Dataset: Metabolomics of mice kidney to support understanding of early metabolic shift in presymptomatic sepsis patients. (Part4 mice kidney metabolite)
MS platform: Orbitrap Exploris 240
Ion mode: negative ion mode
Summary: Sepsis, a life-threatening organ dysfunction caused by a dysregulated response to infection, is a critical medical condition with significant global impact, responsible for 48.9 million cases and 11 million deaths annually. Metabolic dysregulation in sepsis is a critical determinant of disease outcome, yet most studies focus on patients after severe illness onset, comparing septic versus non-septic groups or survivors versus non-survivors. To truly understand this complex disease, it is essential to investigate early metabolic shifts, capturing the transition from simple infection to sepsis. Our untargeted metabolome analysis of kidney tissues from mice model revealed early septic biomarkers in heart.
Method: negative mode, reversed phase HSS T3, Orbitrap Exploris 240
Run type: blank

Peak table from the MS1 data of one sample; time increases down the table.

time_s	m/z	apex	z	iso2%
814	276.896	3.0e4	-	-
814	556.720	3.6e4	-	-
814	672.780	3.4e4	-	-
814	522.776	3.3e4	-	-
814	728.811	2.4e4	-	-
815	227.901	3.9e4	-	-
815	262.858	3.7e4	-	-
815	324.846	2.9e4	-	-
815	474.781	2.9e4	-	-
815	374.132	2.8e4	-	-
816	426.829	3.8e4	-	-
816	525.772	2.5e4	-	-
816	229.862	5.2e4	-	-
816	297.864	3.9e4	-	-
816	330.899	3.9e4	-	-
816	678.796	3.7e4	-	-
816	197.808	3.4e4	-	-
816	102.942	3.0e4	-	-
817	266.896	3.9e4	-	-
817	115.957	3.8e4	-	-
817	308.863	3.4e4	-	-
817	293.178	3.4e4	-	-
817	159.887	3.3e4	-	-
817	130.940	2.9e4	-	-
817	538.801	2.9e4	-	-
817	191.937	2.5e4	-	-
818	350.858	5.7e4	-	-
818	673.742	4.4e4	-	-
818	216.870	4.3e4	-	-
818	407.879	3.4e4	-	-
818	157.863	3.0e4	-	-
818	235.918	2.6e4	-	-
818	309.857	4.3e4	-	-
818	216.883	3.9e4	-	-
818	553.876	3.4e4	-	-
818	147.935	3.1e4	-	-
818	337.876	3.0e4	-	-
818	466.796	2.5e4	-	-
819	550.799	3.8e4	-	-
819	233.890	3.1e4	-	-
819	181.907	2.7e4	-	-
820	738.767	3.2e4	-	-
820	617.767	2.8e4	-	-
820	369.877	2.8e4	-	-
820	223.901	1.3e5	-	-
820	114.949	6.0e4	-	-
820	270.971	4.6e4	-	-
820	202.929	4.5e4	-	-
820	191.946	3.6e4	-	-
820	594.838	3.3e4	-	-
820	99.962	2.8e4	-	-
820	236.879	2.7e4	-	-
820	195.811	2.5e4	-	-
821	452.923	5.5e4	-	-
821	168.836	3.3e4	-	-
821	654.721	3.2e4	-	-
821	437.814	2.9e4	-	-
821	171.932	2.7e4	-	-
821	211.925	2.6e4	-	-
822	278.890	3.9e4	-	-
822	455.786	3.3e4	-	-
822	342.825	3.2e4	-	-
822	136.906	2.8e4	-	-
822	187.873	2.4e4	-	-
822	304.915	6.2e4	-	-
822	172.909	4.5e4	-	-
822	579.812	3.6e4	-	-
822	556.720	3.5e4	-	-
822	290.890	3.4e4	-	-
822	276.896	3.3e4	-	-
822	238.858	2.7e4	-	-
823	538.801	3.1e4	-	-
824	257.919	4.2e4	-	-
824	339.807	3.8e4	-	-
824	248.922	2.7e4	-	-
824	643.779	2.5e4	-	-
824	203.844	3.5e4	-	-
824	231.871	3.4e4	-	-
824	141.936	2.9e4	-	-
825	302.874	4.0e4	-	-
825	89.941	3.5e4	-	-
825	155.897	3.1e4	-	-
826	215.934	5.8e4	-	-
826	285.853	4.1e4	-	-
826	500.784	3.6e4	-	-
826	115.903	3.6e4	-	-
826	130.940	3.0e4	-	-
826	157.863	2.7e4	-	-
826	178.904	3.2e4	-	-
826	123.911	2.8e4	-	-
826	319.890	2.7e4	-	-
827	462.878	6.7e4	-	-
827	151.884	3.6e4	-	-
827	96.960	3.3e4	-	-
827	204.974	2.7e4	-	-
827	218.868	2.5e4	-	-
828	417.849	3.1e4	-	-
828	209.928	2.5e4	-	-
828	164.836	5.1e4	-	-
828	195.855	3.4e4	-	-
